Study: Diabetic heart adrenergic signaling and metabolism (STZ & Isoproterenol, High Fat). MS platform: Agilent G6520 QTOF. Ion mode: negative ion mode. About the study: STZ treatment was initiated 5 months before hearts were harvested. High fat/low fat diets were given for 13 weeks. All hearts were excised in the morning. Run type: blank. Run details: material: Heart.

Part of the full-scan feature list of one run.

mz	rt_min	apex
265.164	4.05	1.6e3
711.480	4.07	4.1e3
311.207	4.07	2.7e3
71.009	4.07	1.8e3
193.148	4.07	1.8e3
243.185	4.08	4.4e3
221.144	4.08	3.7e3
143.028	4.08	3.4e3
659.489	4.08	3.0e3
272.116	4.08	1.3e3
745.522	4.10	2.3e3
238.141	4.10	2.0e3
146.073	4.10	1.7e3
860.556	4.12	1.5e3
836.530	4.12	1.5e3
176.031	4.12	1.4e3
710.483	4.13	4.0e3
412.273	4.13	2.3e3
393.358	4.13	2.0e3
269.132	4.13	1.9e3
577.353	4.15	3.8e3
411.274	4.15	2.8e3
578.347	4.15	1.8e3
1120.135	4.15	1.8e3
121.059	4.15	1.7e3
816.578	4.17	2.8e3
480.287	4.17	2.0e3
609.486	4.17	1.6e3
772.528	4.17	1.4e3
135.001	4.18	3.5e3
85.024	4.18	3.3e3
497.103	4.18	2.6e3
249.139	4.18	1.9e3
794.520	4.18	1.7e3
271.093	4.18	1.5e3
174.020	4.20	1.9e3
335.211	4.20	1.6e3
654.528	4.20	1.5e3
614.438	4.22	5.9e3
685.507	4.22	3.6e3
327.216	4.22	3.1e3
172.979	4.22	2.8e3
771.535	4.22	2.1e3
331.248	4.22	1.4e3
181.062	4.23	4.8e3
761.524	4.23	4.6e3
146.069	4.23	2.1e3
640.451	4.23	1.4e3
267.215	4.23	1.4e3
368.097	4.25	5.0e3
284.084	4.25	3.6e3
108.039	4.25	2.8e3
375.201	4.25	2.7e3
341.144	4.25	2.5e3
131.028	4.25	1.7e3
257.219	4.25	1.4e3
59.010	4.27	5.9e3
297.145	4.27	4.2e3
817.586	4.27	1.9e3
416.200	4.27	1.9e3
1082.953	4.27	1.8e3
202.993	4.27	1.4e3
465.268	4.28	2.9e3
146.066	4.28	2.2e3
236.095	4.30	1.5e3
218.024	4.32	2.8e3
220.136	4.32	1.3e3
198.065	4.33	2.7e3
95.008	4.33	2.1e3
345.227	4.33	1.4e3
255.121	4.35	2.6e3
215.153	4.40	4.6e3
283.016	4.42	3.9e3
156.056	4.42	2.3e3
174.981	4.42	1.6e3
247.025	4.43	1.4e3
188.126	4.45	1.5e3
190.040	4.47	2.8e3
222.021	4.47	2.5e3
310.125	4.47	2.0e3
148.042	4.47	1.6e3
385.165	4.50	3.1e3
1037.040	4.50	1.8e3
249.139	4.51	3.2e3
175.102	4.51	2.4e3
1126.091	4.53	2.6e3
188.002	4.53	2.3e3
372.099	4.53	1.8e3
1092.106	4.53	1.3e3
180.092	4.55	3.5e3
177.044	4.55	1.6e3
139.105	4.55	1.4e3
118.069	4.56	3.4e3
242.145	4.58	3.3e3
381.358	4.58	1.9e3
218.023	4.58	1.4e3
132.038	4.60	5.0e3
163.066	4.60	3.9e3
359.209	4.60	3.4e3
1132.970	4.60	2.5e3
241.029	4.60	1.4e3
486.287	4.61	3.4e3
265.168	4.61	2.4e3
271.091	4.61	2.2e3
269.202	4.61	2.2e3
269.949	4.61	1.9e3
201.140	4.63	5.0e3
275.989	4.63	3.8e3
318.991	4.63	2.3e3
337.224	4.63	2.1e3
390.130	4.63	1.5e3
103.049	4.65	1.9e3
677.514	4.65	1.3e3
353.218	4.66	3.7e3
253.133	4.66	3.3e3
342.136	4.66	2.1e3
573.376	4.66	2.0e3
319.213	4.66	1.3e3
599.212	4.68	3.3e3
375.203	4.68	3.1e3
609.353	4.68	2.7e3
277.003	4.68	2.2e3
305.229	4.68	1.5e3
329.234	4.68	1.4e3
124.985	4.68	1.4e3
157.006	4.68	1.4e3
429.145	4.70	3.2e3
465.122	4.70	2.5e3
218.989	4.70	2.4e3
262.033	4.70	1.8e3
214.141	4.70	1.7e3
149.043	4.70	1.4e3
411.187	4.71	3.0e3
1078.087	4.71	1.5e3
263.027	4.73	4.3e3
142.058	4.73	3.9e3
191.098	4.73	3.1e3
349.191	4.73	2.9e3
361.089	4.73	1.4e3
243.183	4.75	2.8e3
1078.095	4.75	1.6e3
285.085	4.76	3.7e3
211.070	4.76	3.2e3
369.172	4.76	1.8e3
239.152	4.76	1.6e3
280.981	4.76	1.5e3
207.002	4.78	5.4e3
377.071	4.78	2.8e3
465.128	4.78	2.4e3
489.334	4.78	2.2e3
233.003	4.80	4.1e3
126.898	4.80	3.0e3
199.154	4.80	2.9e3
107.038	4.80	2.4e3
901.516	4.80	2.0e3
188.009	4.80	2.0e3
147.108	4.80	1.4e3
371.187	4.80	1.4e3
465.259	4.81	2.6e3
347.242	4.81	2.3e3
333.193	4.83	4.5e3
209.104	4.83	1.6e3
260.012	4.85	4.9e3
479.160	4.85	1.4e3
211.122	4.86	4.4e3
180.055	4.88	1.5e3
556.310	4.90	4.4e3
367.343	4.90	2.8e3
283.144	4.91	2.5e3
842.510	4.91	1.8e3
311.209	4.93	6.0e3
222.103	4.93	2.8e3
155.099	4.95	2.4e3
367.185	4.95	1.6e3
611.503	4.95	1.5e3
239.069	4.96	1.3e3
808.522	4.98	1.9e3
110.970	5.00	5.5e3
220.067	5.00	2.7e3
469.344	5.00	2.6e3
199.159	5.00	2.3e3
535.200	5.00	1.9e3
432.296	5.01	5.2e3
173.075	5.01	4.0e3
475.311	5.01	2.1e3
227.986	5.03	3.4e3
443.264	5.03	3.4e3
329.222	5.05	4.4e3
183.094	5.05	3.2e3
839.535	5.05	1.6e3
131.058	5.05	1.6e3
211.082	5.06	3.6e3
381.142	5.06	3.4e3
113.091	5.06	2.7e3
375.273	5.06	2.0e3
171.125	5.08	2.0e3
166.042	5.10	2.2e3
157.113	5.10	2.1e3
93.029	5.11	3.5e3
157.079	5.11	1.5e3
